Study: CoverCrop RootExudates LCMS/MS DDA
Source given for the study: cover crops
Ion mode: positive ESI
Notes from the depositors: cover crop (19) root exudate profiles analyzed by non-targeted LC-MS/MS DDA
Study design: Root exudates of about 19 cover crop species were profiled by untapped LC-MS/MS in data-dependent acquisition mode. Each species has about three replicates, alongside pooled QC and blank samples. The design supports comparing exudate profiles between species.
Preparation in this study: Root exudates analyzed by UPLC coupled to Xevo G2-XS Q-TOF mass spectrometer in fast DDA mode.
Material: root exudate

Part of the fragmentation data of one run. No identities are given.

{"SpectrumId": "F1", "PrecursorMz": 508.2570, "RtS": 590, "Mz": [96.9162,189.0943,193.1285,194.0941,206.1561,223.1242,323.0439,323.1669,353.1239,354.0330,381.1222,405.7275,414.2350,463.9989,467.1039,467.1451,467.3098,468.1089,468.1348,468.3042,469.1175,490.3252], "rel": [13,6,11,9,6,7,7,8,9,13,8,25,6,8,100,10,17,32,9,10,8,9]}

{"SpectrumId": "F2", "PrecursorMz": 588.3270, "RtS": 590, "Mz": [133.0891,159.1159,161.1004,200.2080,219.1365,295.2015,296.9919,311.8669,359.1614,383.2477,419.1578,427.7607,451.0580,457.2258,465.1301,491.3573,510.7781,529.3500,548.1241,556.8949,571.2988,583.2303], "rel": [100,17,17,19,26,16,32,25,19,42,19,35,16,26,22,20,16,24,17,39,19,19]}

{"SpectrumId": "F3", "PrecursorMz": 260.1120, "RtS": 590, "Mz": [77.0391,91.0543,110.0581,115.0568,118.0787,118.9205,122.0380,131.0943,132.0929,133.0969,136.9275,179.1142,185.1346,199.0919,216.1473,219.0679,219.1248,220.1090,238.1033,244.1186,245.1183,260.1104], "rel": [11,13,12,13,13,25,13,15,11,15,12,18,12,19,15,20,14,11,11,20,100,29]}

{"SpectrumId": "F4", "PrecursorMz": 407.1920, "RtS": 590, "Mz": [95.0866,96.0947,105.0841,112.0375,112.0449,122.0624,126.0492,154.0494,209.1028,210.1132,211.0889,211.1169,263.1820,280.0934,281.0519,308.2126,311.1626,347.1419,366.2292,367.2239,389.2581,407.1961], "rel": [4,4,7,8,17,4,4,100,4,48,4,8,7,5,4,5,4,5,10,13,4,4]}

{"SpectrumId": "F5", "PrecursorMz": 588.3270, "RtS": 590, "Mz": [89.0599,117.0942,133.0852,143.0140,155.1086,189.1671,235.1423,242.8635,305.1147,307.1971,335.2122,379.1801,388.2044,407.2006,419.3308,422.4714,446.8481,461.1446,461.3064,528.1290,529.3117,547.0762], "rel": [66,72,29,65,32,29,77,32,55,31,34,32,31,31,37,55,63,100,31,31,37,32]}

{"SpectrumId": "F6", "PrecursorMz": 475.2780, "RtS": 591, "Mz": [122.0629,131.0905,139.0069,167.1124,181.1048,200.1446,205.0956,252.2726,259.2388,310.3606,408.1475,417.2769,419.1375,419.2708,429.0710,429.2097,432.1763,434.2269,435.2252,435.2965,439.2845,457.2851], "rel": [50,57,70,100,78,82,53,100,53,60,68,80,82,53,50,60,63,57,60,72,55,70]}

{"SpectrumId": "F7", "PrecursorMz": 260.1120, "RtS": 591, "Mz": [96.9531,105.0779,128.0581,130.0678,134.9120,135.0456,135.0858,147.0419,179.0400,186.1366,201.0884,217.1089,219.1133,232.1301,245.1144,245.1246,246.1410], "rel": [18,32,26,22,18,20,25,23,21,35,18,36,23,23,69,100,52]}

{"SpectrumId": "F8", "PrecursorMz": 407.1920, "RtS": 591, "Mz": [85.0643,94.0403,112.0345,137.0879,145.0794,150.0624,154.0512,159.1230,168.0635,169.0305,182.1240,195.1247,210.1038,210.1149,211.1272,240.2303,240.7293,313.1696,319.2370,367.1574,367.2054,367.2269], "rel": [4,5,4,8,6,6,100,8,11,3,10,6,4,17,4,4,3,4,5,4,4,4]}

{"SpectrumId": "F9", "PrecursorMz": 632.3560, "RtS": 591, "Mz": [127.1087,133.0900,142.9501,177.0520,199.1230,231.1013,283.2171,286.7859,296.2260,387.2028,388.3278,408.1816,408.8731,435.1390,460.2418,586.9359,589.2678,589.3265,590.3002,591.1268,594.4023,596.3650], "rel": [43,49,43,43,55,43,60,51,43,60,47,47,51,51,43,43,43,100,47,51,77,64]}

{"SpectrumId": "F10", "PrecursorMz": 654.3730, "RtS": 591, "Mz": [180.1761,206.0607,243.1420,243.1652,249.1122,278.0305,333.1776,347.1268,347.1763,372.1609,378.3039,385.1194,433.9007,512.7900,523.3368,524.5534,552.9697,573.0527,611.1660,614.9545,624.3649,639.3864], "rel": [25,20,30,100,19,21,26,18,33,17,25,17,30,22,17,38,28,48,22,18,75,33]}

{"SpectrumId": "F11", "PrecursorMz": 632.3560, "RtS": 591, "Mz": [71.0852,151.0978,153.0523,177.1088,181.0577,257.1808,261.8732,320.2431,330.0808,407.1615,418.0420,437.1191,463.3727,502.0161,510.3460,532.9156,573.3857,593.1382,613.0232,615.2933,623.9053,625.3569], "rel": [37,37,40,37,77,79,48,52,48,71,100,40,50,46,40,42,46,50,50,40,40,42]}

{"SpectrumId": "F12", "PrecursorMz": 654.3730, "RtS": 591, "Mz": [121.0661,164.0156,241.1673,325.1422,341.1640,347.1757,348.1749,355.0545,365.1255,471.0673,483.3379,491.3365,506.1031,524.2441,530.8825,570.3074,573.2579,589.1245,592.3716,603.3546,611.3016,612.2725], "rel": [26,45,36,29,28,100,45,30,29,29,32,29,32,67,57,33,29,38,54,43,41,29]}

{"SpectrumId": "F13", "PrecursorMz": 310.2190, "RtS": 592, "Mz": [97.1030,109.0976,171.0812,180.0877,206.1127,209.1252,210.1502,225.1549,229.0912,238.0787,238.1615,245.2284,251.0884,254.1969,265.1076,266.1624,269.1481,278.1924,279.1054,294.1361,294.1489,295.1473], "rel": [22,29,21,24,23,19,19,35,26,47,21,25,39,23,23,19,18,23,18,100,41,22]}

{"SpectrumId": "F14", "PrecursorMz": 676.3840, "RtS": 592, "Mz": [89.0595,109.1067,133.0884,263.1997,305.2167,350.9461,363.2188,389.1350,397.1923,431.8948,435.0735,435.2537,449.2691,451.1778,475.9076,499.2371,516.2576,533.3906,568.2343,578.4809,624.5316,659.3732], "rel": [35,49,51,44,56,28,30,34,37,28,35,28,63,34,38,30,38,42,38,100,28,28]}

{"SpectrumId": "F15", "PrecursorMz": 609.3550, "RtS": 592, "Mz": [143.1069,177.1329,197.1322,213.1130,241.1786,263.1499,264.0016,283.9899,286.0085,303.1422,310.1548,333.2257,356.0690,371.1881,388.0876,466.9522,469.3377,469.3591,494.0812,497.2599,504.4117,592.3063], "rel": [8,8,7,7,7,11,8,12,8,100,9,8,8,15,8,11,8,15,7,29,11,9]}

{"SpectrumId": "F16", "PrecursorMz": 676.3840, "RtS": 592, "Mz": [81.0720,103.0697,105.0627,173.1295,217.1210,232.9788,245.1870,266.1306,289.2147,355.2101,355.2798,371.0267,396.2397,397.2013,522.1956,535.1245,552.9546,576.1092,617.3846,631.2661,647.7444,656.3282], "rel": [46,44,33,37,33,35,33,50,46,39,37,46,59,59,44,100,37,67,39,69,37,65]}

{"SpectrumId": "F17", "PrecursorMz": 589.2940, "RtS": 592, "Mz": [85.0352,112.0531,133.0864,134.0842,203.1021,237.0513,237.1145,248.9663,283.2238,287.1583,310.2887,315.1895,387.1523,409.2588,414.2460,450.2959,457.1678,460.2022,473.0330,485.3221,555.3140,560.8326], "rel": [42,42,46,54,40,56,38,54,52,50,69,65,63,100,42,46,56,52,40,40,46,48]}

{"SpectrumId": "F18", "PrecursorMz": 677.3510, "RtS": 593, "Mz": [99.0775,187.0896,243.1186,249.1340,338.8449,351.1812,370.2019,372.7679,390.1361,393.1338,419.2674,428.2008,461.1306,461.2893,471.8613,480.7777,536.0886,550.0283,597.7070,637.3723,651.4418,663.6979], "rel": [24,22,25,61,27,24,37,33,30,28,100,22,24,47,34,31,23,29,31,24,23,34]}

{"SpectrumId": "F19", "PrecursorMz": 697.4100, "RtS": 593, "Mz": [188.1049,221.0750,233.0746,241.8569,249.1165,319.2319,345.0163,391.1952,411.2174,424.8528,436.7343,492.9403,493.2808,500.9353,517.6682,547.3058,548.2061,581.0264,609.9903,638.1143,665.3113,679.4126], "rel": [14,15,19,23,13,17,16,100,18,14,14,22,24,16,63,18,14,19,13,14,24,23]}

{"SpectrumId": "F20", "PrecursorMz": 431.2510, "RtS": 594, "Mz": [105.0760,112.0876,119.0929,133.0994,137.0957,193.1034,212.1517,227.1805,237.1336,271.1905,271.2067,272.1409,292.2633,300.6842,343.2548,347.2234,390.1601,390.2332,390.2947,391.1956,413.2983,431.2490], "rel": [14,14,17,13,12,15,12,12,13,14,100,25,13,25,15,14,13,15,36,15,13,37]}

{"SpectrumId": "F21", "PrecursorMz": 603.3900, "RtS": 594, "Mz": [89.0590,165.1006,255.0580,260.9461,266.1233,280.9425,335.1407,340.2245,359.1595,371.1867,408.7935,439.3048,463.2601,476.2843,498.9787,531.4277,549.3155,561.7881,575.9940,581.3011,581.3289,592.9749], "rel": [46,37,28,32,25,40,32,36,24,24,32,27,100,57,28,28,23,31,28,31,57,32]}

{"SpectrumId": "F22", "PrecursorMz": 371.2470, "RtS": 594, "Mz": [109.1015,123.1184,143.0847,179.1093,185.9930,188.1358,210.1198,231.0661,236.0717,243.1617,261.1493,265.1512,270.0075,289.1348,290.2747,290.2861,303.8749,308.1316,311.1410,314.0710,316.0733,354.1877], "rel": [88,57,60,45,55,45,57,52,86,100,67,55,45,45,44,44,52,48,57,48,48,45]}

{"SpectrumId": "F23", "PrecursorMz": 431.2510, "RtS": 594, "Mz": [123.1205,145.1051,154.0461,157.1226,161.1320,221.1234,258.1215,263.1461,271.2069,272.2104,347.1971,348.0906,361.8599,390.2358,390.3110,390.9594,391.2211,391.3043,391.3527,413.3093,414.2345,415.0402], "rel": [12,10,9,8,43,12,17,10,100,25,10,9,10,12,15,8,13,8,8,17,11,8]}

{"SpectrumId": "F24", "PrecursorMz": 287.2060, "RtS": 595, "Mz": [79.0569,91.0533,95.0860,96.0927,106.0741,108.0976,119.0868,121.1009,133.1008,143.0898,145.1029,146.1070,146.9597,159.1117,163.1333,163.1519,176.1136,187.1399,191.1389,199.1458,215.1765,229.1887], "rel": [38,32,100,41,32,43,100,64,45,38,32,45,39,32,34,68,49,36,38,32,34,34]}

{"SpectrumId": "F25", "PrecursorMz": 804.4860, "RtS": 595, "Mz": [89.0593,133.0861,147.0821,149.0948,177.1097,178.1223,221.1375,225.1264,263.1585,265.1687,373.2147,373.2247,545.3373,657.1399,687.1597,718.4753,777.9644,787.4563,787.4874,788.4423,788.4694,804.4923], "rel": [21,72,9,12,34,11,10,21,10,18,14,9,12,8,11,9,9,30,26,16,17,100]}

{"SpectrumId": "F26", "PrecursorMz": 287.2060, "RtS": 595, "Mz": [79.0565,95.0880,105.0700,105.0777,109.0722,109.1028,119.0845,148.0763,157.0998,157.1088,159.1164,161.0785,164.1025,164.9238,201.0571,205.1352,206.1570,226.1237,227.1834,229.1946,231.1763,239.1815], "rel": [42,54,36,57,55,67,67,38,58,95,46,46,44,45,38,35,100,47,39,38,71,56]}

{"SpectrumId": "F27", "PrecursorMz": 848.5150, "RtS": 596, "Mz": [105.0678,133.0849,134.0909,177.1095,177.1235,221.1395,225.1322,313.1766,373.2212,398.2415,415.2509,427.1947,463.2799,577.3521,681.4257,744.4473,787.4869,831.4772,831.4985,832.4683,832.5045,848.5142], "rel": [13,22,5,10,9,6,9,11,20,9,5,8,4,6,7,5,12,25,10,5,22,100]}

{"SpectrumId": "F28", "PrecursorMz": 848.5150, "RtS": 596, "Mz": [87.0487,89.0583,105.0684,131.0885,133.0870,177.1105,221.1411,225.1255,268.2031,373.2097,373.2261,406.1906,417.2422,639.4025,761.6626,795.4770,805.4906,831.4756,831.5005,832.4945,832.5178,848.5172], "rel": [14,27,13,6,18,14,11,13,9,11,5,5,6,6,10,5,7,18,27,17,13,100]}

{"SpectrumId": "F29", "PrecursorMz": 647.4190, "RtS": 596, "Mz": [123.9469,216.9151,223.8805,237.1308,351.1885,351.7854,407.7377,418.1516,421.0589,433.3152,444.2130,447.2612,454.1884,477.0420,506.0887,529.9304,608.3325,609.2858,612.1743,612.3684,613.3040,627.9943], "rel": [50,29,28,38,35,47,31,29,33,33,33,29,100,28,29,42,50,29,35,78,32,49]}

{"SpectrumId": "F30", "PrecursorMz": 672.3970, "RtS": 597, "Mz": [89.0589,105.0704,117.0924,133.0844,133.0938,165.1010,177.1120,221.1351,225.1263,251.1407,297.1733,338.1631,355.2367,373.2141,373.2345,447.2679,551.3240,552.3309,638.3130,655.3856,656.3505,656.4030], "rel": [55,16,15,100,45,17,44,38,46,17,17,15,17,60,27,29,68,44,15,60,17,48]}

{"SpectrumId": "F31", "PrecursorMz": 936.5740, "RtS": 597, "Mz": [89.0580,105.0758,149.0933,219.1224,221.1399,225.1327,306.2533,309.1821,309.1982,423.2426,551.3276,726.4241,734.8832,771.4758,789.4371,816.4940,869.0822,875.5105,894.4682,919.4852,919.5358,920.5617], "rel": [25,33,41,19,19,93,47,26,41,24,23,28,35,43,28,29,26,35,19,25,100,28]}

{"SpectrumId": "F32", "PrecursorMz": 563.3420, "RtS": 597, "Mz": [137.0597,151.0374,186.0967,215.2173,225.1263,232.0959,253.2174,256.2038,283.2483,350.1371,365.1573,371.1560,387.1340,407.2786,414.2127,423.3137,441.8222,443.3338,449.3220,484.2126,523.0632,534.7602], "rel": [45,55,50,57,45,48,52,80,48,48,61,55,82,52,100,66,55,48,84,48,55,73]}

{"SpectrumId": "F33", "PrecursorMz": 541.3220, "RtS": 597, "Mz": [89.0570,96.9267,133.0863,133.0925,147.0799,199.0520,212.1613,227.0777,234.8950,352.6705,399.2025,413.3042,449.2268,459.1928,481.2860,499.4023,500.2767,500.3489,501.3159,512.8108,522.4925,523.7393], "rel": [35,35,100,40,28,31,38,30,28,30,28,28,46,28,73,49,45,30,62,73,32,32]}

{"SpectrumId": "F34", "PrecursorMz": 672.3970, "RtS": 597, "Mz": [89.0616,105.0704,133.0887,147.0833,165.0862,177.1103,191.1140,221.1402,225.1273,225.1355,227.2106,251.1458,269.1584,313.1839,359.1992,373.2174,374.2220,442.2400,447.2639,472.0838,551.3221,654.4373], "rel": [26,55,81,15,15,19,16,15,32,13,24,20,29,34,14,32,14,13,20,13,100,21]}

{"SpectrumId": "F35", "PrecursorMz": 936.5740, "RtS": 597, "Mz": [87.0463,89.0595,175.0892,177.1130,225.1311,255.1649,329.1881,387.2243,508.3145,653.5775,675.2487,752.5507,815.4525,850.5282,871.5683,873.7817,913.3840,919.5343,919.5656,920.5612,932.0953,936.5847], "rel": [10,12,7,19,31,8,8,10,20,10,8,15,8,9,8,8,7,32,22,35,7,100]}

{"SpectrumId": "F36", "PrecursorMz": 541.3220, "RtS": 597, "Mz": [57.0307,106.0764,121.0955,133.0846,151.1501,161.0990,187.1542,200.9689,211.1181,254.9108,261.0292,326.1177,343.2153,345.2281,359.3162,371.1657,377.1526,437.1586,496.3049,500.2456,500.3007,541.3290], "rel": [10,9,8,31,11,29,13,11,13,8,10,21,8,11,12,8,10,10,11,10,9,100]}

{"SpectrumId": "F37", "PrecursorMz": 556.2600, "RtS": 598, "Mz": [80.9489,105.0681,117.0989,133.0874,133.0977,173.0704,199.2126,207.1189,209.1117,215.1786,233.0717,279.1572,281.1481,371.1544,391.7949,415.1888,433.2656,467.3374,485.1973,504.2646,515.2029,526.7994], "rel": [15,100,18,39,18,37,16,18,16,19,15,17,20,16,16,22,32,40,15,29,25,49]}

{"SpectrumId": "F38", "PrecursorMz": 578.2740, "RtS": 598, "Mz": [105.0726,134.0614,140.0690,167.1211,225.1383,251.1455,292.2395,299.2100,301.0720,301.1400,309.1811,325.2440,373.2249,381.2415,411.0597,441.2075,493.2660,525.2953,532.0728,537.0313,556.2553,565.3435], "rel": [82,100,30,43,45,27,47,57,29,45,70,31,48,30,31,36,30,43,84,78,32,31]}

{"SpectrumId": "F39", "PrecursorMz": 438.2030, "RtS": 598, "Mz": [101.0602,119.0889,123.1161,135.1296,139.0726,140.9659,156.0799,169.0796,170.0832,210.1396,218.1589,227.1930,227.2000,267.1050,268.9640,319.2270,322.1998,367.1612,371.1693,378.2816,398.2813,408.3336], "rel": [49,32,40,99,72,29,42,30,30,39,35,50,100,37,65,30,33,29,35,49,35,30]}

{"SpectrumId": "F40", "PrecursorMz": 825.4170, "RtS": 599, "Mz": [210.1095,228.2716,349.1980,438.6649,487.1956,489.2291,518.3147,527.2765,571.2387,616.7327,635.2142,646.8808,710.2865,724.9754,738.0209,744.2634,744.8833,753.3511,779.3977,786.9654,792.8699,825.4199], "rel": [2,1,1,1,1,1,2,1,1,1,2,3,1,1,2,2,1,2,1,2,1,100]}

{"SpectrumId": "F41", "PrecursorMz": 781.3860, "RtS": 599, "Mz": [140.0742,173.0534,217.1112,339.1729,344.9964,413.2098,431.3329,545.0959,548.7991,642.1948,659.3646,664.6592,695.1678,699.3391,700.2944,705.3636,717.3828,721.5626,726.8469,735.2266,764.4326,781.3977], "rel": [2,2,4,2,2,2,3,3,4,4,3,2,3,6,2,2,3,5,3,6,3,100]}

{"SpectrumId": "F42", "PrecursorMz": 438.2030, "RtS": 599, "Mz": [98.0631,107.0878,109.1029,127.0690,129.0995,142.1647,149.1296,179.0624,197.0380,213.0644,221.1340,227.2037,239.1788,258.1463,273.1508,351.0699,351.1007,356.1668,361.7880,397.9205,398.2165,421.1624], "rel": [57,68,57,51,47,51,47,43,47,61,53,47,43,41,43,47,55,43,51,100,47,45]}

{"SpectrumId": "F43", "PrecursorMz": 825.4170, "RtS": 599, "Mz": [371.1784,390.2234,482.1510,491.2550,495.2527,531.3815,544.2783,545.3449,592.6957,613.2111,614.2171,621.5162,628.9750,639.6839,687.3679,704.7673,733.4390,753.2100,779.3732,785.3193,808.3839,825.4146], "rel": [3,1,2,7,1,1,1,2,2,1,2,1,1,1,2,1,2,2,1,1,2,100]}

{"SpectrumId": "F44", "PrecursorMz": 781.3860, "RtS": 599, "Mz": [95.0491,211.1353,271.1459,339.1667,371.1526,373.1867,399.2573,449.2517,456.5042,503.0585,550.0176,583.6943,610.0568,697.1190,697.3633,698.9633,700.9444,716.2883,741.3627,745.3010,764.6294,781.3964], "rel": [3,3,3,4,3,3,7,4,5,3,3,4,3,6,3,3,4,4,3,3,6,100]}

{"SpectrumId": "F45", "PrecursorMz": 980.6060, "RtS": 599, "Mz": [69.0798,89.0644,133.0822,133.0891,133.0981,178.1253,217.1539,219.1239,221.1366,251.1424,297.1796,373.2101,374.2204,424.3072,859.5148,860.9598,895.2309,962.4686,963.5673,964.5652,964.5932,980.5953], "rel": [1,7,3,4,1,2,1,1,2,1,1,3,1,1,4,1,1,1,12,3,3,100]}

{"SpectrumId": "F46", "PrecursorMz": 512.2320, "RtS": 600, "Mz": [79.0599,87.0447,89.0628,105.0697,105.0790,129.0729,131.0789,147.0886,177.1106,183.1388,225.1212,231.0880,315.1823,318.8616,336.0710,366.2211,366.3793,371.1707,389.4600,430.1294,482.7686,490.2436], "rel": [9,13,16,100,30,11,11,9,9,10,17,9,10,10,9,8,15,23,9,9,8,14]}

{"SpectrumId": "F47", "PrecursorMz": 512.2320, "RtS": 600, "Mz": [89.0551,103.0536,103.0605,105.0686,105.0735,127.0718,133.0856,177.1148,217.1432,221.1340,227.1366,274.9638,293.1548,330.2509,331.2188,339.1573,371.1781,372.1591,385.2237,387.1180,456.0154,471.3340], "rel": [18,25,12,100,28,18,48,18,11,10,22,12,22,21,16,22,13,12,13,11,20,11]}

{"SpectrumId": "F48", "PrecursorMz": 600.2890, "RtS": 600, "Mz": [77.0391,89.0620,105.0732,105.0809,133.0918,177.1102,197.1263,225.1334,251.1487,339.1818,354.1523,358.1082,372.1846,486.3504,552.3937,553.3209,570.2920,570.8131,578.2984,578.7790,578.8054,590.0214], "rel": [22,38,80,38,23,100,16,15,17,35,13,16,14,19,54,19,21,39,50,32,25,19]}

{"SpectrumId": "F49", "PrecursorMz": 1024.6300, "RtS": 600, "Mz": [133.0879,221.1289,223.1089,225.1197,251.1519,299.1884,373.2236,490.2874,568.3188,592.3326,664.9647,725.0518,841.2244,877.9971,886.6652,985.9024,1007.5760,1007.6128,1008.5616,1008.6041,1017.3112,1024.6266], "rel": [1,1,1,1,1,1,2,1,2,1,1,1,1,1,3,1,4,5,1,10,3,100]}

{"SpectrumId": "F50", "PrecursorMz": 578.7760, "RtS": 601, "Mz": [89.0563,105.0710,121.1022,133.0844,165.0907,168.1114,177.1118,195.0442,226.1313,275.0850,277.1012,313.2296,321.1119,364.2387,378.3362,406.1171,423.3566,473.1626,512.2372,534.7729,556.2808,556.7748], "rel": [21,100,8,7,12,8,17,8,7,8,7,7,11,7,12,19,8,7,6,8,50,15]}

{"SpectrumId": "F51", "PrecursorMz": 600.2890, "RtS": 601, "Mz": [102.0680,105.0702,121.0695,133.0764,133.0857,161.1247,177.1087,225.1279,301.0722,319.1838,323.2449,351.2126,422.2922,446.8329,465.5198,556.2881,570.2992,578.2873,578.7809,578.8002,578.8241,600.2953], "rel": [21,100,25,14,50,20,17,36,17,13,14,13,17,20,14,15,16,94,19,21,15,84]}

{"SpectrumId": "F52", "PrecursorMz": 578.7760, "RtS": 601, "Mz": [105.0713,105.0782,133.0917,149.1061,177.1133,189.0426,191.1159,225.1257,233.0721,243.1499,333.8870,339.1660,371.1666,406.2235,481.2665,497.1072,497.2614,512.2504,534.2562,556.2717,556.7707,556.7892], "rel": [100,19,25,16,28,12,19,17,12,12,13,24,20,12,20,20,16,14,21,60,18,16]}

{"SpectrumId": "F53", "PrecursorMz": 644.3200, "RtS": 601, "Mz": [89.0660,105.0671,121.0672,133.0845,133.0894,147.0853,175.1344,195.0804,235.1123,250.1602,351.1205,373.2137,433.1065,519.2235,534.7854,539.2627,567.3093,614.8408,615.3574,622.3174,622.8254,624.6946], "rel": [28,37,19,41,16,11,28,10,21,12,11,16,14,18,15,20,11,64,17,100,56,14]}

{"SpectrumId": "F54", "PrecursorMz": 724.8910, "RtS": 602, "Mz": [144.1097,184.0848,184.1127,283.1299,377.2580,468.2922,490.1953,490.3395,550.2409,554.2803,565.2382,568.2397,642.3699,658.3487,679.2483,679.4104,704.3433], "rel": [37,56,50,60,67,100,39,45,36,35,54,33,81,46,37,56,33]}

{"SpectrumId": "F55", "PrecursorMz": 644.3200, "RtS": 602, "Mz": [89.0601,99.0514,105.0757,121.0725,129.0940,133.0839,133.0918,177.1115,225.1202,225.1280,253.1406,431.1332,451.8816,487.0774,507.3237,508.2774,511.4000,562.2349,600.8066,609.2914,615.3314,622.3129], "rel": [53,30,100,43,43,90,38,42,30,30,33,35,29,30,36,38,30,31,42,46,86,90]}

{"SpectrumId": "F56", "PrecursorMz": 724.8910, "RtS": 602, "Mz": [156.0426,177.1133,225.1350,323.1671,325.1795,337.2300,387.1448,400.7648,437.2652,439.4112,463.2489,534.0813,552.8986,567.7600,581.2881,593.3752,598.2432,656.3544,689.8655,699.3937,699.8729,724.9016], "rel": [1,1,1,1,1,1,1,1,1,1,1,1,1,1,1,1,3,1,1,1,1,100]}

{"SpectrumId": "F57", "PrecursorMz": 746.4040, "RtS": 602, "Mz": [89.0627,91.9648,117.0868,121.0651,133.0841,175.0992,223.0437,227.2023,242.2713,333.1285,345.1943,359.2751,402.2674,441.2270,441.7690,470.1210,543.3511,575.3483,611.7974,688.3502,729.5021,746.4127], "rel": [4,1,2,2,1,4,2,28,1,2,1,1,2,1,2,1,1,3,1,2,2,100]}

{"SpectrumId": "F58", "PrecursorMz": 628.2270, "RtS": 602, "Mz": [133.0876,137.0001,153.0898,193.1369,268.2911,268.3037,269.3031,300.2851,317.1745,325.1953,340.0255,341.3772,367.8675,375.2137,516.2823,516.3025,517.2823,518.2767,579.3545,587.2732,591.2621,610.2247], "rel": [8,10,12,26,34,100,34,12,10,14,20,9,9,15,60,20,28,93,9,10,13,9]}

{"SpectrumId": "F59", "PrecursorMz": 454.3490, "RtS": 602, "Mz": [89.0543,89.0636,133.0867,177.0415,177.1133,178.1316,215.1061,221.0324,239.1568,257.0839,295.2029,303.1889,327.1429,335.7815,371.1549,371.1764,372.1682,373.1565,373.1741,409.2795,413.2838,437.3156], "rel": [7,14,8,5,4,5,3,3,8,3,4,3,3,3,7,8,100,13,6,5,6,8]}

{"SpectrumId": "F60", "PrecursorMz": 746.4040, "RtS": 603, "Mz": [105.0699,132.0805,133.0850,221.1368,227.2019,228.2015,228.2143,271.2337,295.1992,309.1773,316.2625,359.2728,359.2832,371.1634,371.1776,381.0160,563.4683,706.2853,729.5086,730.5233,739.0274,746.4137], "rel": [3,3,5,4,58,5,2,2,2,3,3,4,5,3,2,2,2,2,4,6,2,100]}

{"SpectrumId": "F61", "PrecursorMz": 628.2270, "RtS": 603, "Mz": [102.0768,223.0295,268.2912,268.3077,269.3191,326.1866,345.0328,345.2288,371.1611,372.1713,376.7806,406.3054,435.0638,493.0244,502.3386,509.2142,516.2870,518.2640,518.2802,519.2967,549.3793,588.2731], "rel": [22,12,14,90,17,15,14,12,29,13,12,16,17,14,18,12,100,54,34,33,12,19]}

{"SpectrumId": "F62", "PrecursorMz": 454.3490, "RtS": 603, "Mz": [89.0641,97.0623,123.0833,127.0791,133.0859,133.0992,177.1062,185.0208,215.1514,217.1949,239.1466,288.2481,311.2163,364.2332,371.1648,372.1638,373.1448,373.1619,402.6890,413.2497,414.2815,423.2313], "rel": [13,8,9,11,39,8,9,9,13,7,8,16,16,7,43,100,9,44,6,8,11,7]}

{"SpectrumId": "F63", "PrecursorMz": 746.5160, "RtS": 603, "Mz": [133.0818,133.0885,177.1121,221.1373,227.1999,227.2105,228.1957,228.2061,228.2159,359.2819,729.4927,729.5291,746.5244], "rel": [3,4,2,3,100,22,5,10,3,4,8,4,19]}
